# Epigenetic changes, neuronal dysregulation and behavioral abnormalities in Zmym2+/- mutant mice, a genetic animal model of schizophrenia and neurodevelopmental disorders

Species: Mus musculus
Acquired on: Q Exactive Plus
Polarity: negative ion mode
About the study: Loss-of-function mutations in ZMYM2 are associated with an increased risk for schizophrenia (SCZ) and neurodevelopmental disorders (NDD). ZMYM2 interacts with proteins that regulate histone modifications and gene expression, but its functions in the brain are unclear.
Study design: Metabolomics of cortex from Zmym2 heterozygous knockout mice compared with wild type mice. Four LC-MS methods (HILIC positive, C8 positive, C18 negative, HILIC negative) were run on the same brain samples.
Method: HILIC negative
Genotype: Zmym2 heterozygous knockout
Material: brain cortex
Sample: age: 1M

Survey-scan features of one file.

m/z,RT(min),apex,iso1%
127.015,3.21,1.4e5,-
347.260,3.21,1.4e5,-
93.022,3.21,1.8e5,-
90.010,3.21,1.1e5,-
241.218,3.21,9.0e5,16
120.012,3.21,4.2e5,-
184.025,3.21,2.0e5,-
312.051,3.21,1.7e5,-
231.045,3.21,1.4e5,-
116.929,3.21,1.2e5,-
182.012,3.21,1.2e5,-
343.228,3.22,9.5e5,-
225.186,3.22,3.9e5,-
322.093,3.22,2.4e5,-
213.009,3.22,1.3e5,-
163.868,3.22,1.2e5,-
127.051,3.22,9.6e5,-
154.062,3.23,1.4e6,-
122.976,3.23,3.8e5,-
73.029,3.23,3.0e5,-
72.009,3.23,2.7e5,-
192.990,3.23,2.0e5,-
103.055,3.23,1.8e5,-
321.244,3.23,1.4e5,-
149.995,3.23,1.4e5,-
100.934,3.23,1.1e5,-
97.988,3.24,1.1e6,-
148.049,3.24,4.5e5,-
134.000,3.24,3.3e5,-
118.993,3.24,2.5e5,-
71.014,3.24,1.5e5,-
310.903,3.24,1.4e5,-
285.072,3.24,2.0e5,-
135.049,3.25,1.6e5,-
99.009,3.25,1.3e5,-
123.056,3.25,1.2e5,-
127.051,3.25,1.2e6,-
182.012,3.25,1.2e5,-
217.035,3.26,3.4e5,-
94.981,3.26,7.2e5,-
110.976,3.26,4.8e5,-
299.260,3.26,2.2e5,-
127.051,3.27,1.2e6,8
76.970,3.27,1.1e6,-
90.986,3.27,2.3e5,-
169.963,3.27,2.1e5,-
75.009,3.27,1.3e5,-
182.029,3.27,1.1e5,-
213.186,3.27,1.1e5,-
206.050,3.28,1.3e5,-
97.988,3.28,1.0e6,-
146.966,3.28,6.0e5,-
187.973,3.28,3.0e5,-
239.040,3.28,1.4e5,-
136.007,3.28,2.4e5,-
163.018,3.28,1.7e5,-
155.947,3.29,9.2e5,13
297.244,3.29,3.8e5,21
253.021,3.29,3.3e5,-
425.095,3.29,3.0e5,-
182.013,3.29,1.2e5,-
173.958,3.29,8.8e5,-
200.990,3.29,3.7e5,-
285.047,3.29,3.5e5,-
199.171,3.30,5.5e5,17
295.228,3.30,2.5e5,-
246.941,3.30,2.5e5,-
101.024,3.30,1.7e5,-
208.029,3.30,1.6e5,-
234.922,3.30,1.2e5,-
232.925,3.30,1.1e6,-
94.981,3.30,6.6e5,-
128.035,3.30,1.2e5,-
95.997,3.32,4.0e5,-
433.297,3.32,3.0e5,-
427.323,3.32,1.5e5,36
128.035,3.32,1.5e5,-
420.126,3.32,1.3e5,-
271.228,3.32,1.1e5,-
279.197,3.33,1.2e6,17
173.958,3.33,8.3e5,-
119.017,3.33,4.5e5,-
188.971,3.33,2.4e5,-
233.924,3.33,1.7e5,-
325.033,3.33,1.4e5,-
170.960,3.33,1.2e5,-
130.051,3.33,1.3e6,7
116.035,3.33,1.3e5,-
337.239,3.33,1.3e5,-
277.145,3.33,1.2e5,-
129.019,3.33,1.3e5,-
136.937,3.34,1.5e5,-
174.059,3.34,1.4e5,-
123.057,3.34,1.2e5,-
122.976,3.35,2.7e5,-
89.037,3.35,1.1e5,-
95.997,3.35,2.9e5,-
120.013,3.35,2.1e5,-
139.019,3.35,1.8e5,-
561.126,3.35,1.3e5,-
161.082,3.36,2.1e5,-
170.044,3.36,1.7e5,-
128.035,3.36,2.7e5,-
378.104,3.36,1.1e5,-
269.079,3.37,1.1e6,-
469.101,3.37,6.5e5,20
180.034,3.37,2.5e5,-
139.019,3.37,1.6e5,-
468.105,3.37,1.9e5,-
125.097,3.37,1.2e5,-
157.123,3.37,1.1e5,-
268.071,3.38,9.7e5,-
130.087,3.38,2.7e5,-
573.112,3.38,1.9e5,25
330.070,3.39,6.1e5,-
270.081,3.39,1.5e5,-
535.154,3.39,1.2e6,29
349.077,3.39,8.3e5,14
266.651,3.39,3.2e5,-
267.494,3.39,1.9e5,-
303.050,3.39,1.6e5,-
270.064,3.39,1.5e5,-
638.256,3.40,1.3e5,33
149.995,3.40,1.3e5,-
100.040,3.40,1.4e5,-
142.999,3.40,1.2e5,-
206.013,3.41,4.6e5,-
558.141,3.41,3.8e5,-
159.078,3.41,3.0e5,-
395.101,3.41,2.6e5,-
251.129,3.41,1.8e5,-
409.080,3.41,1.7e5,-
76.970,3.41,9.7e5,-
315.197,3.41,5.8e5,28
233.118,3.41,4.1e5,-
128.035,3.41,3.6e5,-
122.976,3.41,2.8e5,-
157.124,3.41,1.8e5,-
75.009,3.42,3.1e5,-
188.987,3.42,1.8e5,-
121.030,3.42,1.2e5,-
351.218,3.42,5.0e5,26
333.208,3.42,4.6e5,24
73.029,3.42,3.2e5,-
171.103,3.42,1.5e5,-
117.056,3.42,1.2e5,-
114.020,3.43,1.6e5,-
85.029,3.43,1.4e5,-
271.207,3.43,1.1e5,-
129.019,3.43,1.7e5,-
128.035,3.43,2.1e5,-
145.087,3.44,5.2e5,-
94.981,3.44,6.3e5,-
159.093,3.45,1.3e5,-
174.059,3.45,1.1e5,-
103.004,3.45,1.0e6,-
85.030,3.45,1.5e5,-
115.040,3.45,1.5e5,-
116.051,3.46,2.2e5,-
352.052,3.46,4.8e5,-
73.030,3.46,2.5e5,-
393.067,3.46,1.9e5,23
289.056,3.47,3.3e5,-
369.229,3.47,2.9e5,21
225.065,3.47,1.1e5,-
346.987,3.48,6.7e5,-
95.997,3.48,3.2e5,-
299.202,3.48,1.3e5,29
259.955,3.48,7.0e5,-
131.071,3.48,6.1e5,7
239.040,3.48,1.1e5,-
130.087,3.49,2.3e5,11
124.007,3.51,7.6e5,-
73.030,3.51,2.5e5,-
160.912,3.51,8.1e5,-
115.997,3.51,4.4e5,-
187.981,3.51,1.6e5,-
158.912,3.52,8.9e5,-
85.027,3.52,3.6e5,-
124.991,3.52,3.1e5,-
228.997,3.52,2.6e5,-
147.030,3.52,1.7e5,-
157.012,3.52,3.6e5,-
152.002,3.53,3.6e5,-
113.022,3.53,2.5e5,-
262.996,3.53,1.8e5,-
73.029,3.53,2.5e5,-
99.006,3.53,1.5e5,-
129.020,3.54,1.6e5,-
79.957,3.54,4.9e5,-
250.001,3.55,1.2e5,-
189.088,3.55,4.5e5,8
171.078,3.55,1.4e5,-
145.014,3.55,1.1e5,-
208.985,3.55,1.1e6,-
95.997,3.55,2.6e5,-
202.109,3.55,1.3e5,-
217.003,3.56,7.8e5,-
97.988,3.56,7.5e5,-
126.012,3.56,1.7e5,-
